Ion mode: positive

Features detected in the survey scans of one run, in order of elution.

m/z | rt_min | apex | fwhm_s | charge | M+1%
299.909 | 17.97 | 2.6e1 | 4 | - | -
332.883 | 17.97 | 1.5e1 | 4 | - | -
579.662 | 17.97 | 1.3e1 | 4 | - | -
472.779 | 17.97 | 1.2e1 | 3 | - | -
322.353 | 17.97 | 1.2e1 | 5 | - | -
305.868 | 17.98 | 4.0e1 | 3 | - | -
223.914 | 17.98 | 2.4e1 | 14 | - | -
263.864 | 17.98 | 2.1e1 | 4 | - | -
539.706 | 17.98 | 1.0e1 | 5 | - | -
210.929 | 17.99 | 4.3e1 | 4 | - | -
173.953 | 17.99 | 1.4e1 | 4 | - | -
459.759 | 17.99 | 1.1e1 | 5 | - | -
185.922 | 17.99 | 1.7e1 | 6 | - | -
306.872 | 17.99 | 1.6e1 | 6 | - | -
103.957 | 17.99 | 1.3e1 | 6 | - | -
507.734 | 17.99 | 1.2e1 | 4 | - | -
423.801 | 17.99 | 1.2e1 | 5 | - | -
129.959 | 17.99 | 1.1e1 | 4 | - | -
133.975 | 18.00 | 2.0e1 | 9 | - | -
186.465 | 18.00 | 9.1e0 | 5 | - | -
136.463 | 18.01 | 1.7e1 | 7 | - | -
187.961 | 18.01 | 1.6e1 | 6 | - | -
195.926 | 18.01 | 1.3e1 | 4 | - | -
259.891 | 18.02 | 2.8e1 | 3 | - | -
125.471 | 18.02 | 2.5e1 | 8 | - | -
133.971 | 18.02 | 2.2e1 | 7 | - | -
180.994 | 18.02 | 1.0e1 | 7 | - | -
112.960 | 18.03 | 4.0e1 | 14 | - | -
350.869 | 18.03 | 2.8e1 | 6 | - | -
173.957 | 18.03 | 1.2e1 | 4 | - | -
185.963 | 18.04 | 4.6e1 | 7 | - | -
386.834 | 18.04 | 3.4e1 | 12 | - | -
131.974 | 18.04 | 2.9e1 | 10 | - | -
410.780 | 18.04 | 2.5e1 | 6 | - | -
304.889 | 18.04 | 2.4e1 | 5 | - | -
309.848 | 18.04 | 2.3e1 | 6 | - | -
332.883 | 18.04 | 1.5e1 | 5 | - | -
531.768 | 18.05 | 1.9e1 | 4 | - | -
451.802 | 18.05 | 1.9e1 | 7 | - | -
502.743 | 18.05 | 1.4e1 | 6 | - | -
339.840 | 18.05 | 1.4e1 | 4 | - | -
109.022 | 18.05 | 1.2e1 | 10 | - | -
498.705 | 18.05 | 1.1e1 | 5 | - | -
305.874 | 18.05 | 4.5e1 | 10 | - | -
310.849 | 18.05 | 3.9e1 | 5 | - | -
152.998 | 18.05 | 1.8e1 | 5 | - | -
413.765 | 18.05 | 1.6e1 | 4 | - | -
191.930 | 18.05 | 1.3e1 | 8 | - | -
249.394 | 18.05 | 1.3e1 | 9 | - | -
126.967 | 18.06 | 2.0e1 | 5 | - | -
490.736 | 18.06 | 1.7e1 | 3 | - | -
185.919 | 18.06 | 1.6e1 | 7 | - | -
225.898 | 18.07 | 2.0e1 | 7 | - | -
412.757 | 18.07 | 1.6e1 | 5 | - | -
500.773 | 18.07 | 9.1e0 | 5 | - | -
127.455 | 18.08 | 1.2e1 | 6 | - | -
206.429 | 18.08 | 1.1e1 | 5 | - | -
264.855 | 18.08 | 1.0e1 | 5 | - | -
284.368 | 18.08 | 9.7e0 | 4 | - | -
143.962 | 18.09 | 4.2e1 | 11 | - | -
453.785 | 18.09 | 1.5e1 | 9 | - | -
299.921 | 18.09 | 1.3e1 | 4 | - | -
140.998 | 18.09 | 1.1e1 | 13 | - | -
414.750 | 18.10 | 4.4e1 | 6 | - | -
185.966 | 18.10 | 3.0e1 | 3 | - | -
194.927 | 18.10 | 1.1e1 | 5 | - | -
385.833 | 18.12 | 3.0e1 | 6 | - | -
263.873 | 18.12 | 2.9e1 | 5 | - | -
134.476 | 18.12 | 1.5e1 | 15 | - | -
338.846 | 18.13 | 4.4e1 | 12 | - | -
165.450 | 18.13 | 4.4e1 | 16 | - | -
490.747 | 18.13 | 1.2e1 | 5 | - | -
174.456 | 18.13 | 8.1e0 | 5 | - | -
187.961 | 18.14 | 1.7e1 | 4 | - | -
288.893 | 18.14 | 1.4e1 | 12 | - | -
208.945 | 18.14 | 9.8e0 | 6 | - | -
112.019 | 18.16 | 1.8e1 | 8 | - | -
305.885 | 18.16 | 2.7e1 | 5 | - | -
303.885 | 18.16 | 2.1e1 | 4 | - | -
144.937 | 18.16 | 1.5e1 | 8 | - | -
451.784 | 18.16 | 1.1e1 | 5 | - | -
185.923 | 18.16 | 9.4e0 | 4 | - | -
408.788 | 18.17 | 3.6e1 | 22 | 1 | 23
276.902 | 18.17 | 2.8e1 | 9 | - | -
241.887 | 18.17 | 2.8e1 | 4 | - | -
171.995 | 18.17 | 2.3e1 | 4 | - | -
203.405 | 18.17 | 1.2e1 | 6 | - | -
263.869 | 18.18 | 3.1e1 | 15 | - | -
126.959 | 18.18 | 1.0e1 | 4 | - | -
223.913 | 18.19 | 1.6e1 | 5 | - | -
244.872 | 18.20 | 1.8e1 | 6 | - | -
275.890 | 18.21 | 2.2e1 | 3 | - | -
101.967 | 18.21 | 9.1e0 | 2 | - | -
363.797 | 18.21 | 3.7e1 | 6 | - | -
187.965 | 18.23 | 1.4e1 | 3 | - | -
238.946 | 18.23 | 1.0e1 | 5 | - | -
138.981 | 18.24 | 1.5e1 | 5 | - | -
117.965 | 18.24 | 1.3e1 | 3 | - | -
293.852 | 18.26 | 3.0e1 | 8 | - | -
108.964 | 18.26 | 1.2e1 | 13 | - | -
143.960 | 18.27 | 3.9e1 | 10 | - | -
145.932 | 18.27 | 2.6e1 | 6 | - | -
100.510 | 18.27 | 1.2e1 | 10 | - | -
412.763 | 18.27 | 1.0e1 | 8 | - | -
159.970 | 18.28 | 4.7e1 | 18 | - | -
318.800 | 18.28 | 1.5e1 | 12 | - | -
414.749 | 18.29 | 2.9e1 | 12 | - | -
310.855 | 18.29 | 2.6e1 | 10 | - | -
156.967 | 18.30 | 1.6e1 | 5 | - | -
144.939 | 18.30 | 1.4e1 | 3 | - | -
149.955 | 18.31 | 1.4e1 | 6 | - | -
386.841 | 18.31 | 1.0e1 | 4 | - | -
131.980 | 18.32 | 1.3e1 | 5 | - | -
153.945 | 18.32 | 1.2e1 | 4 | - | -
334.878 | 18.32 | 1.9e1 | 5 | - | -
184.989 | 18.33 | 1.1e1 | 7 | - | -
338.851 | 18.35 | 2.9e1 | 5 | - | -
234.950 | 18.36 | 2.1e1 | 11 | - | -
169.976 | 18.37 | 9.1e0 | 5 | - | -
235.875 | 18.38 | 1.4e1 | 10 | - | -
414.755 | 18.39 | 2.5e1 | 8 | - | -
100.936 | 18.40 | 1.4e1 | 3 | - | -
144.937 | 18.41 | 1.1e1 | 7 | - | -
107.952 | 18.42 | 1.0e1 | 3 | - | -
236.950 | 18.43 | 1.1e1 | 5 | - | -
145.937 | 18.43 | 4.1e1 | 9 | - | -
310.852 | 18.43 | 2.5e1 | 2 | - | -
241.889 | 18.43 | 2.1e1 | 7 | - | -
275.891 | 18.43 | 1.7e1 | 3 | - | -
146.942 | 18.44 | 2.7e1 | 7 | - | -
275.895 | 18.44 | 1.2e1 | 6 | - | -
163.946 | 18.44 | 1.2e1 | 4 | - | -
117.937 | 18.45 | 3.1e1 | 5 | - | -
100.511 | 18.45 | 8.4e0 | 5 | - | -
139.967 | 18.46 | 4.3e1 | 13 | - | -
217.869 | 18.46 | 1.1e1 | 5 | - | -
155.980 | 18.46 | 9.1e0 | 3 | - | -
131.976 | 18.46 | 9.1e0 | 6 | - | -
100.508 | 18.47 | 9.1e0 | 4 | - | -
310.848 | 18.49 | 2.0e1 | 3 | - | -
235.878 | 18.49 | 1.4e1 | 4 | - | -
338.852 | 18.51 | 2.5e1 | 5 | - | -
193.928 | 18.52 | 3.1e1 | 5 | - | -
263.870 | 18.52 | 2.3e1 | 7 | - | -
259.890 | 18.52 | 1.3e1 | 4 | - | -
217.860 | 18.52 | 1.0e1 | 8 | - | -
186.959 | 18.53 | 3.6e1 | 11 | - | -
304.896 | 18.53 | 1.4e1 | 5 | - | -
137.968 | 18.53 | 9.6e0 | 2 | - | -
363.797 | 18.54 | 1.4e1 | 5 | - | -
334.876 | 18.54 | 1.1e1 | 5 | - | -
184.994 | 18.54 | 1.0e1 | 4 | - | -
112.962 | 18.54 | 2.1e1 | 7 | - | -
310.852 | 18.54 | 1.9e1 | 5 | - | -
145.936 | 18.55 | 4.2e1 | 11 | - | -
100.933 | 18.55 | 1.8e1 | 6 | - | -
235.873 | 18.56 | 1.4e1 | 3 | - | -
115.965 | 18.56 | 1.3e1 | 7 | - | -
159.969 | 18.57 | 2.7e1 | 12 | - | -
101.967 | 18.57 | 9.1e0 | 4 | - | -
111.028 | 18.57 | 9.1e0 | 4 | - | -
195.917 | 18.59 | 9.1e0 | 4 | - | -
287.873 | 18.60 | 1.2e1 | 4 | - | -
145.959 | 18.61 | 1.2e1 | 5 | - | -
107.952 | 18.62 | 1.6e1 | 10 | - | -
146.943 | 18.63 | 2.5e1 | 6 | - | -
112.958 | 18.63 | 1.5e1 | 6 | - | -
193.923 | 18.64 | 3.0e1 | 14 | - | -
126.973 | 18.64 | 9.9e0 | 4 | - | -
139.967 | 18.65 | 3.7e1 | 8 | - | -
135.949 | 18.65 | 2.8e1 | 13 | - | -
310.861 | 18.65 | 1.3e1 | 6 | - | -
182.980 | 18.67 | 2.8e1 | 4 | - | -
145.931 | 18.71 | 3.4e1 | 4 | - | -
100.936 | 18.71 | 1.9e1 | 9 | - | -
156.970 | 18.71 | 9.1e0 | 8 | - | -
111.969 | 18.71 | 9.1e0 | 8 | - | -
263.872 | 18.73 | 2.0e1 | 5 | - | -
116.951 | 18.73 | 8.2e0 | 7 | - | -
186.958 | 18.76 | 2.8e1 | 4 | - | -
114.963 | 18.76 | 2.1e1 | 4 | - | -
145.936 | 18.76 | 4.8e1 | 10 | - | -
186.963 | 18.76 | 2.7e1 | 4 | - | -
135.949 | 18.80 | 3.2e1 | 13 | - | -
310.861 | 18.80 | 1.0e1 | 5 | - | -
116.954 | 18.81 | 1.1e1 | 4 | - | -
139.967 | 18.84 | 2.7e1 | 4 | - | -
186.961 | 18.84 | 2.7e1 | 3 | - | -
107.953 | 18.84 | 2.3e1 | 25 | - | -
100.932 | 18.84 | 2.1e1 | 15 | - | -
129.040 | 18.84 | 9.1e0 | 5 | - | -
146.941 | 18.85 | 2.7e1 | 9 | - | -
142.967 | 18.86 | 2.7e1 | 6 | - | -
145.933 | 18.87 | 3.6e1 | 4 | - | -
156.972 | 18.87 | 9.1e0 | 5 | - | -
263.864 | 18.87 | 1.7e1 | 5 | - | -
186.959 | 18.89 | 2.4e1 | 4 | - | -
262.864 | 18.90 | 1.1e1 | 5 | - | -
275.899 | 18.90 | 1.0e1 | 5 | - | -
145.939 | 18.91 | 4.4e1 | 5 | - | -
114.973 | 18.91 | 1.4e1 | 4 | - | -
142.962 | 18.93 | 2.6e1 | 4 | - | -
100.932 | 18.93 | 1.1e1 | 5 | - | -
154.969 | 18.93 | 1.0e1 | 3 | - | -
263.869 | 18.94 | 1.6e1 | 4 | - | -
139.969 | 18.97 | 2.0e1 | 9 | - | -
193.917 | 18.98 | 1.7e1 | 5 | - | -
128.954 | 18.98 | 4.5e1 | 20 | - | -
142.964 | 19.01 | 2.5e1 | 9 | - | -
246.866 | 19.01 | 1.2e1 | 5 | - | -
114.974 | 19.02 | 1.0e1 | 5 | - | -
241.889 | 19.05 | 1.5e1 | 20 | - | -
146.939 | 19.06 | 2.5e1 | 9 | - | -
258.885 | 19.07 | 2.1e1 | 4 | - | -
139.965 | 19.08 | 1.8e1 | 6 | - | -
414.746 | 19.09 | 8.7e0 | 7 | - | -
193.927 | 19.10 | 1.3e1 | 7 | - | -
111.032 | 19.11 | 1.0e1 | 3 | - | -
146.943 | 19.13 | 2.4e1 | 3 | - | -
186.963 | 19.15 | 2.7e1 | 9 | - | -
143.962 | 19.15 | 2.5e1 | 7 | - | -
135.947 | 19.15 | 4.5e1 | 14 | - | -
143.958 | 19.15 | 4.0e1 | 3 | - | -
139.971 | 19.18 | 1.8e1 | 6 | - | -
195.917 | 19.19 | 9.1e0 | 6 | - | -
258.890 | 19.21 | 1.8e1 | 8 | - | -
100.935 | 19.21 | 1.8e1 | 20 | - | -
453.782 | 19.24 | 9.1e0 | 6 | - | -
186.964 | 19.25 | 3.0e1 | 4 | - | -
163.945 | 19.25 | 2.1e1 | 6 | - | -
159.962 | 19.25 | 1.0e1 | 7 | - | -
143.961 | 19.26 | 2.9e1 | 7 | - | -
146.941 | 19.26 | 2.3e1 | 6 | - | -
258.886 | 19.28 | 1.8e1 | 3 | - | -
163.941 | 19.33 | 1.8e1 | 4 | - | -
146.936 | 19.37 | 1.8e1 | 4 | - | -
115.973 | 19.37 | 1.0e1 | 3 | - | -
163.946 | 19.39 | 2.6e1 | 9 | - | -
154.968 | 19.41 | 1.1e1 | 4 | - | -
139.023 | 19.43 | 9.1e0 | 4 | - | -
